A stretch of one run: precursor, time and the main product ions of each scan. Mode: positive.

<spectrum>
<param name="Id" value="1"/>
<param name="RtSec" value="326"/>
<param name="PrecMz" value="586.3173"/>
<moz>140.061 225.164 295.240 369.180 389.218 443.112 457.307 473.325 493.300 530.328 566.279 568.302 569.281 584.329 586.316</moz>
<y>8.6 3.9 2.8 2.7 2.8 2.6 3.4 3.6 3.8 3.6 3.5 2.4 4.2 3.0 100.0</y>
</spectrum>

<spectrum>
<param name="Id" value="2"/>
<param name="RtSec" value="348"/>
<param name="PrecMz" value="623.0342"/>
<moz>125.986 204.973 287.948 289.941 291.940 311.948 331.950 351.957 353.950 393.968 395.966 413.977 415.975 455.990 457.977 475.993 477.991 478.982 540.006 541.014 558.018 623.034</moz>
<y>5.8 4.4 6.5 7.1 5.5 5.0 15.2 12.1 5.2 22.1 6.5 11.6 12.4 20.0 6.8 21.1 34.6 5.4 100.0 12.0 30.1 84.0</y>
</spectrum>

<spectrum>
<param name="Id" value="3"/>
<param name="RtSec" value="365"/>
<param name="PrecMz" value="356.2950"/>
<moz>106.083 133.057 154.042 165.087 211.243 254.202 340.350</moz>
<y>34.4 37.4 39.5 44.1 34.4 34.4 100.0</y>
</spectrum>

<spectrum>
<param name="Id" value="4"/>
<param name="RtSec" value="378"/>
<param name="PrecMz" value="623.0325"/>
<moz>204.975 287.944 289.942 301.139 331.951 349.959 351.963 352.949 353.951 391.974 393.969 413.978 415.971 455.988 457.993 475.990 477.991 478.979 540.007 541.013 558.017 623.028</moz>
<y>4.6 5.4 8.6 4.9 16.3 4.8 10.9 4.4 7.1 6.3 23.5 13.2 16.0 24.1 6.0 22.1 41.0 6.5 100.0 11.3 29.6 75.2</y>
</spectrum>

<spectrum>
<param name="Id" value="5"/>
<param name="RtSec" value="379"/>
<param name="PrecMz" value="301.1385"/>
<moz>143.071 149.024 159.100 165.045 167.054 168.063 175.972 183.037 186.971 199.030 199.062 226.116 253.061 271.067 275.061 276.052 285.025 301.136</moz>
<y>4.8 8.3 5.1 7.2 4.8 4.7 4.5 6.3 4.7 4.8 5.5 4.5 6.4 18.5 5.0 5.5 4.5 100.0</y>
</spectrum>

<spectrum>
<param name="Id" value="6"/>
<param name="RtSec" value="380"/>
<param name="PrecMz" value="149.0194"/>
<moz>109.022 111.033 120.994 121.022 122.030 149.018</moz>
<y>5.0 16.3 11.8 100.0 7.0 89.2</y>
</spectrum>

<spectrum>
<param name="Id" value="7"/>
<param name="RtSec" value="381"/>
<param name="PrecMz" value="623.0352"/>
<moz>289.939 290.920 301.138 309.953 331.952 351.959 353.951 354.925 373.965 393.974 413.978 415.972 455.989 457.973 475.990 477.991 540.006 541.001 557.941 558.018 559.021 623.032</moz>
<y>9.7 7.2 7.7 7.9 14.0 11.9 7.6 5.8 6.9 24.0 13.2 15.4 25.7 7.5 22.0 32.0 100.0 9.9 6.2 36.3 5.5 97.2</y>
</spectrum>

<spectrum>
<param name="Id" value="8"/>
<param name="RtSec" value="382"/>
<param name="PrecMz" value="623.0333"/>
<moz>289.945 309.950 329.961 331.949 333.952 351.962 352.950 353.953 373.964 393.971 395.967 413.978 415.972 455.983 457.979 475.993 477.988 478.979 540.006 541.006 558.021 623.034</moz>
<y>6.5 4.8 4.9 11.4 5.5 8.1 5.0 5.2 7.2 24.5 7.5 15.4 10.8 17.5 7.9 22.5 36.7 6.3 100.0 9.0 31.9 80.7</y>
</spectrum>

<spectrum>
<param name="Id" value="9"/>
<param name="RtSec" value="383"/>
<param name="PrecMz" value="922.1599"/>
<moz>301.069 301.140 302.139</moz>
<y>8.9 100.0 11.5</y>
</spectrum>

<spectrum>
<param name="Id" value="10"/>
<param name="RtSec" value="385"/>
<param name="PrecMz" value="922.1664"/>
<moz>248.057 301.136 302.079 302.126 302.146 303.146 324.039 332.957 350.905 455.311 513.246 513.280 546.518 594.960 789.982</moz>
<y>4.6 100.0 4.7 12.6 12.3 5.1 4.5 4.5 4.5 16.5 5.0 5.6 4.7 4.7 4.8</y>
</spectrum>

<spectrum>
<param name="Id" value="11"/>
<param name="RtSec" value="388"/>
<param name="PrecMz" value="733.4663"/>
<moz>95.048 125.000 134.998 184.072 301.137 397.305 455.221 455.250 455.312 456.226 456.317 457.321 496.335 581.178 692.129</moz>
<y>6.4 7.0 5.7 37.7 7.6 5.6 7.3 10.9 100.0 6.2 25.8 5.5 5.0 5.2 5.1</y>
</spectrum>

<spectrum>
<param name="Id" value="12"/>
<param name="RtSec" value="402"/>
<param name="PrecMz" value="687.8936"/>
<moz>126.047 135.003 138.051 144.060 168.064 184.074 186.075 200.145 204.085 205.085 252.250 264.218 264.267 265.260 282.260 407.136 446.447 464.441 465.342 465.427 465.452 550.357</moz>
<y>12.1 10.8 15.2 38.5 13.3 6.4 62.4 5.6 100.0 9.4 5.6 7.3 74.0 13.3 8.8 7.4 12.8 52.0 5.7 6.3 11.1 6.3</y>
</spectrum>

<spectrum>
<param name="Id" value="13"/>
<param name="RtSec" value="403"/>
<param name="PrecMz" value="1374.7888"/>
<moz>134.994 138.054 186.071 204.039 204.083 205.088 366.140 367.135 407.089 407.165 408.167 464.445 465.380 465.425 465.466 482.412 482.466 528.187 788.543 950.633 951.623 1274.369</moz>
<y>5.7 12.8 13.0 5.3 100.0 13.6 8.5 4.5 5.3 51.1 13.1 41.9 5.0 5.1 14.1 6.0 7.9 4.4 12.8 10.5 7.7 4.7</y>
</spectrum>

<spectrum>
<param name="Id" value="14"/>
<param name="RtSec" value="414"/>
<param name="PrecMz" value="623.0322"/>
<moz>269.938 289.941 290.931 291.934 292.921 331.951 351.958 353.957 373.949 393.968 395.969 413.973 415.974 455.990 457.972 475.990 477.991 478.988 540.005 541.013 558.017 623.031</moz>
<y>6.0 11.5 5.5 6.8 6.0 16.1 10.3 8.3 5.4 28.2 7.3 17.9 18.8 32.5 8.9 26.3 46.4 6.2 100.0 11.3 32.7 87.8</y>
</spectrum>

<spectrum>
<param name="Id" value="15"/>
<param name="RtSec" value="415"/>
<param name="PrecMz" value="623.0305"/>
<moz>125.988 269.935 289.945 290.926 291.933 331.951 333.947 349.969 351.957 353.962 393.966 413.977 415.975 416.958 455.987 457.987 475.988 477.990 540.007 541.006 558.016 623.032</moz>
<y>5.2 6.2 6.3 7.6 6.1 17.0 6.1 6.8 12.2 5.6 23.4 15.5 16.0 6.0 28.9 5.1 22.0 44.6 100.0 12.1 34.9 83.9</y>
</spectrum>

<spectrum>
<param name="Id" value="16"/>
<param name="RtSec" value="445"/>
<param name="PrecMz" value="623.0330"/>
<moz>287.941 289.939 309.956 311.948 331.951 349.965 351.959 373.959 393.972 411.980 413.974 415.966 455.989 457.986 475.994 477.898 477.987 540.007 541.010 558.015 559.020 623.032</moz>
<y>6.0 12.4 6.4 5.8 13.5 6.5 10.5 6.3 25.8 6.4 20.2 17.9 18.2 9.2 25.5 5.7 42.0 100.0 12.5 41.5 7.0 81.5</y>
</spectrum>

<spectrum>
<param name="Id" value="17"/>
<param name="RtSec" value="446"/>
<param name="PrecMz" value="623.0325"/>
<moz>204.973 269.934 289.941 290.925 331.948 351.956 352.943 373.963 393.971 413.975 414.962 415.972 455.986 457.983 475.989 477.990 478.977 539.930 540.004 540.999 558.020 623.031</moz>
<y>6.6 6.5 11.7 6.8 16.3 10.4 6.3 10.1 28.4 14.5 6.6 18.7 29.4 7.5 23.1 50.9 8.0 10.8 100.0 13.8 42.0 92.7</y>
</spectrum>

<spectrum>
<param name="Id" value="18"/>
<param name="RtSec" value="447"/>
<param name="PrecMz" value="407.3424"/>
<moz>124.996 134.998 184.040 184.071 185.067 208.208 264.260 265.270 405.164</moz>
<y>7.2 14.9 18.8 100.0 7.0 5.2 27.1 9.9 4.5</y>
</spectrum>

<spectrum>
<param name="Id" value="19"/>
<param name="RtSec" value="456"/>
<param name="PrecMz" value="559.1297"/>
<moz>126.016 134.998 162.030 225.047 252.255 255.211 277.153 299.044 356.983 559.131</moz>
<y>1.7 2.8 1.2 2.3 1.5 1.3 1.3 1.4 1.2 100.0</y>
</spectrum>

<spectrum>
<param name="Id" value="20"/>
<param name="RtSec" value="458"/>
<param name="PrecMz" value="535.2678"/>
<moz>223.062 270.980 285.000 285.025 300.053 303.029 355.071 447.292 448.218 463.312 475.241 476.258 507.255 507.290 520.244 533.154 535.270</moz>
<y>4.4 2.7 3.2 4.9 2.7 3.4 7.7 2.7 3.1 3.2 3.6 9.6 4.2 5.1 2.7 2.8 100.0</y>
</spectrum>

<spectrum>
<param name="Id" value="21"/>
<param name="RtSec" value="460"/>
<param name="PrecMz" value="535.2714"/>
<moz>135.003 184.873 225.042 285.009 305.016 463.235 463.280 476.247 507.287 535.270</moz>
<y>8.5 5.1 5.6 9.1 5.2 6.8 10.8 7.5 5.8 100.0</y>
</spectrum>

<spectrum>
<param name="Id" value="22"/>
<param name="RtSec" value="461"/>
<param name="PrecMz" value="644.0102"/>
<moz>252.266 264.191 264.265 265.267 282.246 282.275 283.281 446.433 464.438 465.447 626.456 626.501</moz>
<y>9.9 4.4 100.0 24.1 6.3 5.5 5.9 4.5 12.4 6.2 7.0 8.8</y>
</spectrum>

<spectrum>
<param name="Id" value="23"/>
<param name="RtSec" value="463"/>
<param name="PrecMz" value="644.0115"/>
<moz>107.085 134.993 158.957 247.239 252.271 253.269 264.269 265.263 282.275 283.270 296.996 394.354 434.436 446.438 464.446 627.477 644.012</moz>
<y>5.4 9.8 5.3 8.3 10.1 6.4 100.0 25.1 14.4 7.4 6.5 5.6 6.8 12.3 20.5 6.5 19.8</y>
</spectrum>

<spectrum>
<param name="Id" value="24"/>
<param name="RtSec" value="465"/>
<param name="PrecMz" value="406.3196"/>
<moz>124.997 134.990 184.069 185.076 264.266 265.246 265.276</moz>
<y>14.5 8.4 100.0 5.2 45.0 5.1 5.7</y>
</spectrum>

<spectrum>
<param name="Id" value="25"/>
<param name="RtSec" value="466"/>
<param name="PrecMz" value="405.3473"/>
<moz>124.108 124.996 134.999 183.993 184.071 185.070 263.257 264.261 265.257 335.145</moz>
<y>4.5 15.9 4.4 4.1 100.0 12.0 5.3 47.2 13.2 4.2</y>
</spectrum>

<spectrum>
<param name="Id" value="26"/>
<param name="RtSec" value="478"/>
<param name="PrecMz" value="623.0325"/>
<moz>247.923 287.952 288.925 289.942 290.927 331.949 351.957 352.942 353.958 393.971 411.983 413.971 415.970 455.986 457.978 475.992 477.989 540.005 541.007 558.016 559.015 623.032</moz>
<y>5.8 7.9 5.7 9.2 5.6 11.2 10.4 5.3 6.6 22.7 5.9 15.8 18.0 19.6 7.1 19.6 38.2 100.0 13.7 36.8 6.0 76.1</y>
</spectrum>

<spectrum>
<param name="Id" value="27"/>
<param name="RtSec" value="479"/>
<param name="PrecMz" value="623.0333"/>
<moz>125.989 204.974 289.937 329.957 331.950 351.964 352.944 371.965 393.969 413.975 415.972 416.958 455.985 457.978 475.994 477.905 477.983 478.989 540.004 541.003 558.014 623.030</moz>
<y>6.6 5.8 9.4 7.7 16.1 14.0 7.6 6.5 24.8 17.8 15.1 6.6 23.8 6.2 18.6 5.6 38.0 5.8 100.0 11.0 42.2 85.7</y>
</spectrum>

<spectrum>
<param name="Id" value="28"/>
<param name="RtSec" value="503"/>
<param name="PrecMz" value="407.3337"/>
<moz>124.997 134.015 134.998 184.038 184.071 264.269 265.269</moz>
<y>10.3 6.5 18.7 4.6 100.0 40.8 14.0</y>
</spectrum>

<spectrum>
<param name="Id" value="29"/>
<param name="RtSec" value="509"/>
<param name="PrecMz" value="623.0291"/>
<moz>125.988 245.930 269.937 289.943 290.929 311.959 331.955 349.966 351.958 352.943 354.936 393.968 413.979 415.970 455.989 475.990 477.993 493.996 540.006 540.991 558.018 623.036</moz>
<y>9.2 6.6 7.8 11.4 8.4 7.6 18.9 8.1 11.0 6.7 7.8 28.7 20.0 18.7 16.9 21.1 47.1 7.0 88.1 9.8 48.0 100.0</y>
</spectrum>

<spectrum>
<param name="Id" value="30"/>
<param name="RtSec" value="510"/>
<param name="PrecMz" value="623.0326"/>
<moz>125.991 204.972 289.942 309.948 331.944 333.946 351.955 393.968 413.971 415.974 455.985 457.981 475.994 477.989 478.988 539.909 540.001 541.000 542.008 558.021 559.016 623.032</moz>
<y>5.9 6.9 8.2 6.6 14.8 6.2 12.4 33.1 17.1 16.9 22.0 6.9 26.0 30.4 7.8 8.9 100.0 14.9 5.8 40.3 7.2 86.9</y>
</spectrum>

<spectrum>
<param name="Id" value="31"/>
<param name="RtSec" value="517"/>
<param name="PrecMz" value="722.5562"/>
<moz>124.992 134.997 184.069 184.886 185.075 200.946 244.970 270.972 296.907 314.998 320.859 346.799 561.484 722.554</moz>
<y>5.2 11.0 100.0 5.3 6.8 11.3 7.6 7.6 7.4 11.2 5.1 4.2 4.2 48.5</y>
</spectrum>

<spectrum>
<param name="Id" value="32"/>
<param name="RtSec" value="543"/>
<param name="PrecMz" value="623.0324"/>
<moz>134.997 158.962 216.924 226.946 287.941 289.944 329.959 351.956 373.963 393.971 413.956 413.984 415.972 455.987 457.991 475.991 477.988 539.916 540.004 541.002 558.007 623.029</moz>
<y>15.6 14.8 17.1 14.2 15.4 26.8 12.4 13.1 12.9 35.4 18.8 25.0 29.0 24.9 14.4 30.7 41.3 16.4 100.0 22.3 33.8 81.3</y>
</spectrum>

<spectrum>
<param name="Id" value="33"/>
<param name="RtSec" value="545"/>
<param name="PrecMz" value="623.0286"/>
<moz>134.997 158.962 216.924 226.951 287.955 309.956 331.955 336.947 351.961 353.961 393.960 395.962 413.976 415.967 455.988 475.983 477.988 539.997 541.003 558.016 559.033 623.029</moz>
<y>18.6 11.8 18.1 19.8 13.9 11.7 13.0 10.8 15.2 10.6 17.9 10.7 35.6 35.4 20.0 20.1 33.9 81.2 27.5 33.8 11.3 100.0</y>
</spectrum>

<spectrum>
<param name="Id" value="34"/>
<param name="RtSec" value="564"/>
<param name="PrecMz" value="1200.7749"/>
<moz>106.960 134.994 219.149 226.947 232.899 268.954 270.983 294.914 314.999 371.934 420.890 430.899 586.927 645.716 859.802 865.761 1198.756 1200.776</moz>
<y>6.9 7.6 10.0 16.3 6.5 8.9 15.9 6.7 10.0 6.3 6.3 9.6 8.5 6.5 6.1 6.5 8.8 100.0</y>
</spectrum>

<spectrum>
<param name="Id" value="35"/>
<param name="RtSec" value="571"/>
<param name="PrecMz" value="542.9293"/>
<moz>134.008 134.997 184.883 200.948 216.929 240.964 252.878 254.288 257.256 270.956 270.977 507.368 540.536 541.107 541.337</moz>
<y>7.3 100.0 17.2 14.8 7.8 6.2 6.0 6.1 5.6 8.4 10.9 8.3 6.3 13.0 9.0</y>
</spectrum>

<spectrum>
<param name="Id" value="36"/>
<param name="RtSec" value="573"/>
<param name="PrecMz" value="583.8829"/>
<moz>135.000 158.946 158.968 175.024 176.059 200.950 226.954 232.905 242.832 243.940 244.978 270.979 310.837 314.993 529.359 529.398</moz>
<y>100.0 18.8 30.0 34.6 18.8 32.3 32.3 22.1 18.0 32.8 50.8 50.0 18.0 19.5 22.9 24.2</y>
</spectrum>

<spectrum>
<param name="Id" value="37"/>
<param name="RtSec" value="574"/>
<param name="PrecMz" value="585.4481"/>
<moz>129.981 132.989 135.000 158.957 175.039 176.065 200.930 216.917 226.946 244.055 244.938 244.981 256.906 270.971 311.839 314.992 315.172 379.132 495.924 529.376 530.405 585.445</moz>
<y>3.3 5.2 22.5 11.7 3.1 4.3 3.7 4.4 12.5 3.4 3.6 4.3 6.2 4.4 3.8 5.3 3.2 3.1 3.1 7.3 4.2 100.0</y>
</spectrum>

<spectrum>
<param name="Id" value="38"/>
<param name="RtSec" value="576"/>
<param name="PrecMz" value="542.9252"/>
<moz>134.015 134.970 134.997 136.012 171.003 200.949 202.981 226.871 226.949 256.223 256.264 270.970 284.277 311.279 540.408</moz>
<y>5.2 10.8 100.0 4.9 4.6 22.9 9.3 4.2 8.0 4.9 4.8 17.6 4.1 5.2 6.5</y>
</spectrum>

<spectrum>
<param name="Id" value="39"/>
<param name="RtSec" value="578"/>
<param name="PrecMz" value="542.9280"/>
<moz>120.983 134.999 135.992 156.955 158.964 184.887 200.952 227.955 252.873 256.262 270.980 271.967 271.984 283.235 312.287 408.963 540.423 540.536 541.404</moz>
<y>4.7 100.0 4.1 4.9 8.1 6.2 27.3 4.4 4.5 7.1 19.1 4.6 5.4 6.0 5.7 4.2 5.9 4.5 8.5</y>
</spectrum>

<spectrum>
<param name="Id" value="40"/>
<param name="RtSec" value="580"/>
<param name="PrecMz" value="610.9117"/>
<moz>134.999 167.029 167.054 200.950 221.077 225.046 239.093 270.978 285.007 287.014 299.061 300.064 301.056 303.024 344.972 355.012 355.065 356.068 357.072 373.080 415.045 418.991</moz>
<y>56.2 9.1 41.4 34.4 10.7 9.2 68.5 20.2 35.5 13.2 52.4 22.0 12.9 11.7 11.7 12.1 100.0 34.5 9.3 14.1 9.4 17.2</y>
</spectrum>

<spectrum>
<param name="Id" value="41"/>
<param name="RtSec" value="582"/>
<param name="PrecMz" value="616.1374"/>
<moz>135.000 167.052 168.056 169.051 239.088 240.087 241.090 242.089 286.014 287.016 299.062 300.057 301.055 302.057 304.022 305.014 356.068 357.063 358.062 359.050 420.993 616.136</moz>
<y>8.9 17.1 6.0 6.3 10.0 6.9 17.4 13.9 8.3 8.8 7.3 11.2 10.9 8.3 7.6 10.5 13.3 17.6 18.9 6.2 6.0 100.0</y>
</spectrum>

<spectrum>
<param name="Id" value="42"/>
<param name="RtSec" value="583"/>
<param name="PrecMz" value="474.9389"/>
<moz>134.964 134.999 158.963 200.957 202.979 270.975 273.141 473.321</moz>
<y>10.9 100.0 7.1 10.4 4.6 11.2 4.9 5.0</y>
</spectrum>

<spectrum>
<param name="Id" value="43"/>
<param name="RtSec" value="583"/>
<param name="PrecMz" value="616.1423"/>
<moz>134.997 136.003 162.049 167.049 169.010 169.049 176.061 216.923 226.947 239.090 241.097 288.002 300.052 301.051 302.061 305.008 356.066 357.065 358.070 359.055 375.082 616.136</moz>
<y>12.5 7.0 6.9 7.6 6.6 8.0 6.8 13.0 15.4 8.8 14.6 6.4 8.2 10.3 7.5 7.8 9.9 18.7 10.9 7.4 9.1 100.0</y>
</spectrum>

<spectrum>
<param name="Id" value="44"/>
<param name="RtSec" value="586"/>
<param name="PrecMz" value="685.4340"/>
<moz>685.434</moz>
<y>100.0</y>
</spectrum>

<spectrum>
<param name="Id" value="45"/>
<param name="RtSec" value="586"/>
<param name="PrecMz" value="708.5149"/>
<moz>134.997 176.060 200.947 216.918 226.939 234.940 368.914 439.202 495.186 495.263 496.212 496.259 497.265 551.326 552.328 607.386 608.392 609.351 663.332 663.454 664.451 665.472</moz>
<y>15.7 8.8 8.1 16.4 10.3 9.6 7.7 13.7 7.7 100.0 13.5 50.9 9.4 97.9 30.8 83.2 25.9 6.6 8.1 39.9 14.8 7.8</y>
</spectrum>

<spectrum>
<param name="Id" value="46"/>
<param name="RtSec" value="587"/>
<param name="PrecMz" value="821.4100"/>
<moz>135.001 158.951 158.970 216.914 218.913 226.950 270.969 315.013 685.237 685.289 685.433 686.298 686.440 687.391 687.450</moz>
<y>8.2 8.3 5.0 7.6 7.8 16.1 8.7 4.8 4.5 5.0 100.0 4.3 50.9 6.8 9.6</y>
</spectrum>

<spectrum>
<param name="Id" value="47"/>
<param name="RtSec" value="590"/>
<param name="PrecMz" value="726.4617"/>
<moz>685.433 686.436 687.444</moz>
<y>100.0 46.3 10.9</y>
</spectrum>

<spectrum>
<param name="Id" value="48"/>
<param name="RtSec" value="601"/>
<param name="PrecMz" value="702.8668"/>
<moz>134.022 134.997 158.961 176.057 184.894 203.987 204.916 226.887 226.950 227.952 228.935 270.969 290.000 294.946 362.919</moz>
<y>4.4 15.2 19.7 5.8 6.7 4.1 4.6 5.1 100.0 5.6 4.1 5.4 4.5 8.2 11.3</y>
</spectrum>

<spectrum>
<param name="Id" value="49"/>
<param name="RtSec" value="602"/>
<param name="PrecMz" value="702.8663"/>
<moz>135.002 158.961 226.895 226.949 270.980 294.916 294.943 430.922</moz>
<y>10.4 25.9 4.0 100.0 8.4 5.4 7.9 4.3</y>
</spectrum>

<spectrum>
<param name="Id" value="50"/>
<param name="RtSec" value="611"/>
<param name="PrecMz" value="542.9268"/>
<moz>134.000 134.997 136.005 158.962 184.886 200.946 204.981 226.950 236.925 270.973 284.293 458.012</moz>
<y>5.4 100.0 5.6 8.7 4.4 12.6 5.7 4.5 4.6 19.1 5.5 4.4</y>
</spectrum>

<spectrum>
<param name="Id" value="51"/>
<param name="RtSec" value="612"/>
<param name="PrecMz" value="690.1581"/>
<moz>134.998 150.044 158.959 167.051 216.871 216.915 226.954 228.042 239.095 241.093 302.089 347.042 357.069 360.025 361.015 363.022 429.092 431.071 432.088 686.430 687.426 690.156</moz>
<y>11.0 10.1 15.4 12.1 12.6 27.1 46.5 9.7 13.9 11.6 9.7 11.0 11.0 16.6 25.3 12.1 17.7 11.8 15.1 16.3 11.2 100.0</y>
</spectrum>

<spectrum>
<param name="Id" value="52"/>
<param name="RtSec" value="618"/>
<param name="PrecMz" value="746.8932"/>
<moz>134.999 158.937 158.959 200.946 226.952 244.208 270.943 270.976 271.977 336.937 343.034 407.950 474.941 496.300 709.335</moz>
<y>53.0 7.9 12.4 51.9 29.5 5.4 30.0 100.0 10.3 7.6 6.0 9.6 6.1 6.4 5.9</y>
</spectrum>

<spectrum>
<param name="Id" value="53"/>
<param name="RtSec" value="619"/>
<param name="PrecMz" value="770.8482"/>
<moz>134.997 140.068 158.960 202.985 216.918 226.948 227.947 292.957 294.929 312.834 315.003 362.865 362.914 430.909</moz>
<y>11.1 4.1 17.5 6.3 4.5 100.0 9.2 5.7 7.1 4.8 4.3 5.9 15.8 4.1</y>
</spectrum>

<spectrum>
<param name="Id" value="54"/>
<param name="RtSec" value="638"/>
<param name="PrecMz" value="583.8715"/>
<moz>107.953 134.997 137.104 158.959 175.035 176.062 226.947 243.940 244.977 247.005 314.977</moz>
<y>18.8 93.2 17.5 57.4 36.8 100.0 57.2 22.2 34.7 26.1 44.4</y>
</spectrum>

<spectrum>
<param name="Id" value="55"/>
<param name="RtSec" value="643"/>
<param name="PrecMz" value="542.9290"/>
<moz>132.976 134.999 158.955 200.950 205.002 270.976 283.255 311.293 336.989 540.533</moz>
<y>4.7 100.0 12.1 8.0 4.8 21.2 4.1 5.8 5.2 8.6</y>
</spectrum>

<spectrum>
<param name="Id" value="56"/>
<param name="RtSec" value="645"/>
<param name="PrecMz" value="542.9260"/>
<moz>134.998 136.004 137.006 156.976 162.041 200.955 202.986 270.977 540.493</moz>
<y>100.0 7.6 4.6 4.9 4.7 14.1 6.4 20.2 7.5</y>
</spectrum>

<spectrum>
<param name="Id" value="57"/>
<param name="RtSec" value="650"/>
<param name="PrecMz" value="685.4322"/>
<moz>134.997 158.962 204.060 213.010 270.985 280.997 326.023 343.044 598.871 620.518 685.427</moz>
<y>9.5 9.1 5.4 10.1 10.7 5.4 5.3 5.5 5.4 5.5 100.0</y>
</spectrum>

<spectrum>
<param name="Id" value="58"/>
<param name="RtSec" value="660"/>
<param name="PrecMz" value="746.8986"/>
<moz>132.982 134.983 135.001 158.956 162.043 200.951 226.951 228.965 270.977 271.960 271.988 274.919 278.940 336.917 336.960 338.954 406.947 635.729</moz>
<y>5.5 10.3 28.0 6.6 6.8 17.7 27.6 5.2 100.0 6.3 10.8 11.5 5.8 9.8 7.5 7.0 8.3 5.2</y>
</spectrum>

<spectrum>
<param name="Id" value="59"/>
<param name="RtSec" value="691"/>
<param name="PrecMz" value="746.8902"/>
<moz>132.982 134.964 134.997 149.049 158.959 161.008 200.945 226.950 270.976 309.066 406.953 676.518</moz>
<y>4.4 4.2 45.8 5.1 10.7 4.7 10.9 19.4 100.0 4.9 5.4 4.4</y>
</spectrum>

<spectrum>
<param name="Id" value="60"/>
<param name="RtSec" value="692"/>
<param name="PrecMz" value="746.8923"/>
<moz>134.999 184.060 200.952 216.917 226.948 247.079 268.931 268.984 269.993 270.975 283.247 362.866 368.980 406.951 421.202</moz>
<y>41.7 4.6 8.6 4.7 17.3 4.8 4.5 9.1 6.8 100.0 4.7 4.6 4.9 6.3 4.6</y>
</spectrum>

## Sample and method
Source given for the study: animalia
MS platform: maXis
Preparation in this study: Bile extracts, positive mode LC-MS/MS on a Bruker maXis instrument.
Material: bile
Method: positive mode LC-MS/MS, maXis
Dataset: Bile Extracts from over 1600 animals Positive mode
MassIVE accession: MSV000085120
